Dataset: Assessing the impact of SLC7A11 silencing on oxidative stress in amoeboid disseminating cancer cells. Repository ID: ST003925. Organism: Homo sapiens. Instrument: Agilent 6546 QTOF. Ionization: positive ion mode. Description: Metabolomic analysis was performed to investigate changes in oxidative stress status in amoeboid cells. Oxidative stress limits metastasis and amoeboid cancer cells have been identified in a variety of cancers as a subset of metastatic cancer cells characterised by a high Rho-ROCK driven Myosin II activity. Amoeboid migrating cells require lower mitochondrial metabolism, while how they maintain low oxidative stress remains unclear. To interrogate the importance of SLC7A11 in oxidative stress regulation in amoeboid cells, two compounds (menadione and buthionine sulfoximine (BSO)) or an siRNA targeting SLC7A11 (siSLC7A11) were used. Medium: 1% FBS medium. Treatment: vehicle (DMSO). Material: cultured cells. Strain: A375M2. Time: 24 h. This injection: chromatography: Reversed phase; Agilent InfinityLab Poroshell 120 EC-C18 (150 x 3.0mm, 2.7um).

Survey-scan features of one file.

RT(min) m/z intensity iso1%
12.02 217.130 7.0e3 -
12.04 372.147 1.5e4 -
12.04 574.276 1.1e4 -
12.04 390.875 6.7e3 -
12.12 102.924 5.4e3 -
12.14 331.203 1.2e4 -
12.21 328.327 9.5e3 -
12.29 916.380 6.4e3 -
12.31 992.734 7.6e3 -
12.31 176.968 7.4e3 -
12.31 116.939 5.1e3 -
12.32 1003.230 8.0e3 -
12.32 1003.153 7.7e3 -
12.32 1003.324 7.5e3 -
12.32 236.896 5.2e3 -
12.36 318.137 1.2e4 -
12.37 931.662 3.3e4 -
12.37 1278.284 3.3e4 -
12.37 931.571 3.0e4 -
12.37 1280.657 2.1e4 -
12.37 930.026 1.9e4 -
12.37 1025.126 1.9e4 58
12.37 1282.656 1.8e4 98
12.37 933.203 1.7e4 -
12.37 1463.312 1.6e4 -
12.37 1282.776 1.5e4 96
12.37 1299.524 1.5e4 129
12.37 929.308 1.5e4 -
12.37 853.943 1.5e4 -
12.37 1140.018 1.5e4 121
12.37 1282.397 1.4e4 91
12.37 1155.240 1.4e4 133
12.37 1158.027 1.3e4 -
12.37 1280.418 1.3e4 152
12.37 1278.554 1.2e4 -
12.37 933.751 1.2e4 -
12.37 935.202 1.2e4 -
12.37 854.272 1.1e4 -
12.37 1461.033 9.7e3 -
12.37 1044.026 8.6e3 93
